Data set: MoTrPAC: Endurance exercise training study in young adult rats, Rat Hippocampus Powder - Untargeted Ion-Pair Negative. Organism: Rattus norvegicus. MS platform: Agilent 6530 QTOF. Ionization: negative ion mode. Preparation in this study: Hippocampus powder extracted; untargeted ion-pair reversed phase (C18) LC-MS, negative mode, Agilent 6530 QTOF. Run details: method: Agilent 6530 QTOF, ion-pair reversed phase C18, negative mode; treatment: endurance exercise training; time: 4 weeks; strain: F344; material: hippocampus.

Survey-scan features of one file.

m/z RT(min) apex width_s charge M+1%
338.988 10.18 2.4e3 10 - -
455.098 10.18 1.2e3 7 - -
722.949 10.19 2.7e3 7 1 26
1040.964 10.19 2.3e3 5 - -
1062.944 10.19 1.9e3 6 - -
1018.983 10.19 1.4e3 5 - -
1084.925 10.19 1.4e3 6 - -
612.149 10.19 1.3e3 6 - -
845.985 10.19 1.3e3 7 - -
390.115 10.19 1.1e3 8 - -
744.127 10.21 1.7e3 7 1 27
686.053 10.21 1.4e3 6 - -
831.964 10.21 1.3e3 14 - -
867.966 10.21 1.3e3 8 - -
1106.906 10.21 1.1e3 5 - -
404.132 10.23 3.5e3 7 - -
762.167 10.23 2.2e3 7 1 40
744.931 10.23 1.9e3 6 - -
426.112 10.23 1.7e3 8 - -
360.971 10.23 1.4e3 6 - -
934.181 10.23 1.1e3 7 - -
784.151 10.24 1.2e3 6 - -
748.152 10.24 1.1e3 5 - -
726.172 10.26 2.3e3 6 1 26
435.138 10.26 2.1e3 5 - -
299.069 10.26 1.5e3 7 - -
466.050 10.26 1.4e3 5 - -
762.082 10.26 1.3e3 6 - -
457.120 10.26 1.3e3 5 - -
217.066 10.28 3.3e3 6 - -
302.043 10.28 1.7e3 7 - -
565.146 10.28 1.6e3 8 - -
784.067 10.28 1.3e3 5 - -
381.071 10.28 1.2e3 6 - -
444.069 10.29 1.9e3 6 - -
734.160 10.29 1.8e3 11 - -
633.127 10.29 1.3e3 16 1 47
61.989 10.31 5.0e3 18 - -
909.378 10.31 2.9e3 6 1 57
1071.212 10.31 1.4e3 8 1 43
1093.199 10.33 1.2e3 6 - -
683.165 10.36 3.8e3 8 1 39
717.084 10.36 2.9e3 6 1 34
711.109 10.36 1.9e3 7 - -
802.061 10.36 1.8e3 10 - -
705.147 10.36 1.5e3 6 - -
796.055 10.36 1.4e3 5 - -
495.024 10.36 1.2e3 5 - -
890.288 10.36 1.2e3 4 - -
752.095 10.38 4.4e3 9 1 22
1043.158 10.38 2.6e3 8 1 53
637.122 10.38 2.5e3 4 - -
572.218 10.38 2.0e3 6 1 37
1100.149 10.38 1.9e3 7 - -
407.068 10.38 1.9e3 5 - -
774.075 10.38 1.6e3 7 - -
432.025 10.38 1.5e3 6 - -
271.058 10.38 1.5e3 4 - -
771.094 10.38 1.2e3 7 - -
1065.142 10.38 1.1e3 7 - -
1031.219 10.38 1.1e3 5 - -
768.092 10.38 1.1e3 6 - -
289.068 10.39 5.0e3 5 - -
941.212 10.39 4.2e3 5 1 45
593.159 10.39 4.2e3 6 - -
410.044 10.39 3.7e3 7 - -
1056.185 10.39 3.6e3 6 1 55
963.193 10.39 3.2e3 5 1 40
991.133 10.39 3.1e3 6 1 33
665.064 10.39 2.9e3 7 - -
128.036 10.39 2.7e3 6 - -
643.079 10.39 2.5e3 7 1 31
689.092 10.39 2.0e3 5 - -
1037.153 10.39 1.8e3 5 - -
1180.118 10.39 1.5e3 6 - -
401.058 10.39 1.4e3 9 - -
429.051 10.39 1.4e3 7 - -
1072.179 10.39 1.2e3 5 1 60
70.077 10.39 1.2e3 6 - -
985.175 10.39 1.2e3 5 - -
862.371 10.39 1.2e3 8 1 74
423.039 10.39 1.1e3 7 - -
650.147 10.41 4.7e3 8 - -
949.211 10.41 3.9e3 6 1 50
1078.167 10.41 3.9e3 6 1 48
146.046 10.41 3.9e3 6 - -
347.047 10.41 3.8e3 7 1 21
68.161 10.41 3.6e3 7 - -
730.112 10.41 3.4e3 7 1 26
1075.186 10.41 3.0e3 6 1 40
749.114 10.41 3.0e3 6 1 27
96.010 10.41 2.9e3 6 - -
1015.162 10.41 2.7e3 6 1 55
933.247 10.41 2.5e3 6 1 50
1158.133 10.41 2.1e3 5 1 61
1188.443 10.41 2.1e3 6 - -
1097.169 10.41 1.8e3 6 1 41
976.218 10.41 1.8e3 6 - -
1174.127 10.41 1.7e3 7 1 39
226.036 10.41 1.7e3 5 - -
1166.461 10.41 1.5e3 5 1 60
347.109 10.41 1.2e3 6 - -
68.494 10.41 1.2e3 5 - -
1013.115 10.41 1.2e3 10 - -
998.199 10.41 1.2e3 7 - -
969.150 10.41 1.2e3 6 - -
95.157 10.41 1.2e3 4 - -
550.108 10.41 1.1e3 6 - -
845.139 10.41 1.1e3 7 - -
809.037 10.41 1.1e3 5 - -
798.341 10.41 1.1e3 5 - -
67.996 10.41 1.1e3 7 - -
848.055 10.43 3.6e3 6 1 21
832.061 10.43 3.4e3 6 1 29
68.245 10.43 3.3e3 6 - -
727.132 10.43 2.6e3 8 1 33
68.328 10.43 2.5e3 7 - -
68.078 10.43 2.3e3 7 - -
812.152 10.43 1.7e3 7 - -
68.410 10.43 1.7e3 7 - -
1094.158 10.43 1.7e3 5 - -
95.349 10.43 1.6e3 5 - -
870.038 10.43 1.3e3 5 - -
790.168 10.44 3.7e3 8 1 36
823.154 10.44 3.0e3 7 1 38
69.994 10.44 1.1e3 8 - -
1013.178 10.46 3.6e3 6 1 64
1116.221 10.46 1.1e3 4 - -
587.098 10.48 4.4e3 7 1 33
1136.192 10.48 3.9e3 4 - -
1035.157 10.48 2.0e3 5 - -
743.031 10.49 1.8e3 11 - -
237.008 10.49 1.6e3 8 - -
832.101 10.51 3.4e3 6 1 37
695.282 10.51 2.8e3 8 1 41
693.191 10.51 2.7e3 5 1 45
191.020 10.51 2.4e3 7 - -
671.208 10.51 1.8e3 6 - -
609.080 10.51 1.3e3 7 - -
1150.175 10.51 1.1e3 7 - -
709.089 10.53 4.8e3 7 1 28
991.087 10.53 4.8e3 5 1 42
1194.144 10.53 1.9e3 6 1 65
731.070 10.53 1.8e3 8 - -
1172.159 10.53 1.3e3 7 1 54
892.121 10.53 1.2e3 9 - -
798.236 10.54 3.0e3 5 1 37
830.190 10.54 2.7e3 6 1 75
937.151 10.54 2.7e3 5 1 53
1013.061 10.54 1.9e3 5 1 73
854.121 10.54 1.9e3 9 - -
1081.382 10.54 1.8e3 5 1 57
959.132 10.54 1.2e3 7 - -
61.989 10.56 4.2e3 8 - -
795.261 10.56 4.0e3 6 1 32
569.026 10.56 3.4e3 6 1 21
591.143 10.56 2.7e3 6 - -
874.151 10.56 2.0e3 7 1 41
877.263 10.56 1.4e3 4 - -
883.214 10.56 1.3e3 6 - -
509.141 10.58 3.2e3 7 1 31
654.004 10.58 2.1e3 7 - -
760.962 10.58 1.6e3 6 - -
515.089 10.58 1.6e3 5 - -
512.115 10.58 1.6e3 7 - -
896.133 10.58 1.4e3 4 - -
316.922 10.58 1.4e3 11 - -
600.067 10.58 1.4e3 7 - -
506.027 10.58 1.3e3 7 - -
685.045 10.58 1.0e3 6 - -
410.143 10.61 1.5e3 6 - -
1086.061 10.61 1.2e3 6 - -
622.991 10.63 4.2e3 7 1 29
707.970 10.63 2.7e3 7 - -
792.947 10.63 2.2e3 6 - -
685.987 10.63 2.0e3 7 - -
665.156 10.64 2.9e3 9 1 43
686.036 10.64 1.8e3 6 - -
793.100 10.64 1.8e3 8 - -
543.964 10.64 1.1e3 12 - -
790.125 10.64 1.0e3 8 - -
708.123 10.66 3.4e3 7 - -
878.077 10.66 1.6e3 7 - -
847.137 10.66 1.5e3 7 1 50
521.984 10.68 3.2e3 15 - -
645.013 10.68 1.3e3 9 - -
533.174 10.68 1.2e3 6 - -
891.108 10.71 3.6e3 6 1 37
1057.153 10.71 3.0e3 6 1 31
869.125 10.71 2.1e3 6 1 52
976.085 10.71 1.4e3 7 - -
463.115 10.71 1.3e3 4 - -
828.113 10.73 3.1e3 6 1 30
1035.173 10.73 2.9e3 7 1 47
497.065 10.73 1.1e3 4 - -
1061.061 10.73 1.1e3 6 - -
621.037 10.76 3.3e3 7 1 26
482.962 10.76 1.5e3 13 - -
1127.201 10.78 1.4e3 6 - -
1096.578 10.78 1.3e3 7 1 61
